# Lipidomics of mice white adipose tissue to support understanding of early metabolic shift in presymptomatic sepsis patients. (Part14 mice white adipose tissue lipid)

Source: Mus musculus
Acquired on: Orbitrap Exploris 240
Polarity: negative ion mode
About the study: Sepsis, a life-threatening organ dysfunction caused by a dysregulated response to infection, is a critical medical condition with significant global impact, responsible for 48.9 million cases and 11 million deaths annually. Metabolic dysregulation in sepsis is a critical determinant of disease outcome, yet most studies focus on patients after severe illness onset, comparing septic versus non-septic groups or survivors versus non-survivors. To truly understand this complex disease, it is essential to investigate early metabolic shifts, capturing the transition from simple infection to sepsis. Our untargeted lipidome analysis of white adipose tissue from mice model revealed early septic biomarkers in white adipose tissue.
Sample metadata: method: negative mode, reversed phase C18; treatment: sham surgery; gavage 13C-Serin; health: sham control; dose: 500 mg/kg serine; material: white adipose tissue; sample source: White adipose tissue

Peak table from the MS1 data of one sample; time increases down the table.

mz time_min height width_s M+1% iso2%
904.111 1.36 1.9e5 3 59 74
298.047 1.37 9.9e5 5 - -
670.288 1.37 8.6e5 5 31 -
299.043 1.37 6.0e5 5 13 -
1035.663 1.37 4.9e5 3 61 -
685.252 1.37 3.5e5 4 - -
738.275 1.37 3.4e5 5 43 -
592.292 1.37 3.4e5 4 - -
582.001 1.37 3.4e5 5 37 37
530.023 1.37 3.2e5 6 39 -
299.027 1.37 2.6e5 3 - -
563.069 1.37 2.2e5 3 - -
656.300 1.37 2.1e5 3 - -
315.058 1.37 1.9e5 4 - -
433.103 1.38 3.0e5 5 - -
724.207 1.38 2.1e5 3 - -
523.988 1.39 1.3e6 7 36 -
528.309 1.39 5.9e5 4 36 -
513.959 1.39 3.5e5 7 - -
226.007 1.39 1.9e5 4 - -
225.008 1.40 1.4e6 5 - -
493.133 1.40 2.8e5 3 - -
902.132 1.41 3.5e5 3 80 94
962.099 1.41 3.4e5 5 74 83
546.281 1.41 2.4e5 3 - -
203.074 1.42 3.3e5 5 - -
698.068 1.42 2.9e5 4 - -
623.029 1.42 2.8e5 6 48 -
640.017 1.42 2.4e5 5 - -
551.013 1.42 2.3e5 5 - -
201.071 1.42 2.0e5 6 - -
656.021 1.43 1.4e6 5 46 38
225.025 1.43 1.3e6 3 - -
645.992 1.43 1.2e6 6 53 57
994.203 1.43 1.1e6 4 88 45
241.057 1.43 1.1e6 4 - -
993.202 1.43 1.0e6 4 - -
203.087 1.43 8.6e5 5 - -
604.042 1.43 8.4e5 5 58 -
507.121 1.43 4.8e5 4 41 30
674.026 1.43 4.0e5 6 58 28
608.251 1.43 3.2e5 5 - -
1439.275 1.43 2.1e5 3 124 94
491.090 1.43 2.1e5 3 - -
892.306 1.43 2.0e5 5 66 -
509.100 1.44 1.2e6 3 35 26
497.093 1.44 7.1e5 4 33 46
627.067 1.44 6.2e5 5 54 30
621.091 1.44 5.3e5 5 57 30
974.154 1.44 4.9e5 4 97 -
487.113 1.44 4.5e5 4 48 -
549.091 1.44 4.4e5 4 38 89
620.092 1.44 3.5e5 5 - -
590.043 1.44 3.3e5 4 - -
760.210 1.44 3.3e5 3 - -
593.097 1.44 3.2e5 5 - -
445.084 1.44 2.7e5 5 - -
581.059 1.44 2.7e5 4 - -
526.091 1.44 2.6e5 3 - -
591.045 1.44 2.5e5 4 - -
594.098 1.44 2.1e5 5 - -
1020.157 1.44 2.1e5 3 96 67
629.989 1.44 1.9e5 3 - -
619.016 1.45 4.7e5 6 38 -
544.038 1.45 3.1e5 4 47 -
750.181 1.45 3.1e5 3 - -
561.041 1.45 2.5e5 4 - -
419.050 1.45 2.2e5 3 - -
659.020 1.45 1.9e5 5 - -
589.978 1.46 1.4e6 6 40 16
594.014 1.46 8.0e5 6 54 -
583.985 1.46 3.5e5 5 56 -
493.069 1.46 2.9e5 2 - -
645.073 1.46 2.7e5 6 - -
663.997 1.46 2.0e5 6 - -
621.957 1.48 3.2e5 6 - -
623.954 1.48 3.1e5 6 48 51
608.987 1.48 2.7e5 6 - -
610.985 1.48 1.9e5 6 - -
485.338 1.50 7.6e5 4 29 -
446.066 1.50 2.6e5 3 - -
444.069 1.50 2.6e5 3 - -
678.978 1.51 1.3e6 3 25 -
408.092 1.51 6.4e5 4 23 63
506.289 1.51 4.2e5 4 31 -
677.981 1.51 3.5e5 3 - -
462.080 1.52 8.0e5 4 18 93
225.008 1.52 6.8e5 3 - -
581.958 1.53 9.7e5 5 43 53
563.033 1.53 9.3e5 5 38 26
591.987 1.53 9.0e5 4 42 30
524.336 1.53 5.9e5 5 29 -
655.976 1.53 3.4e5 4 46 56
417.207 1.53 2.5e5 3 - -
466.074 1.53 2.4e5 4 28 -
666.005 1.53 2.1e5 3 54 31
436.132 1.53 1.9e5 3 - -
637.053 1.54 3.5e5 4 50 32
627.983 1.55 6.0e5 3 47 60
653.086 1.55 4.2e5 5 47 -
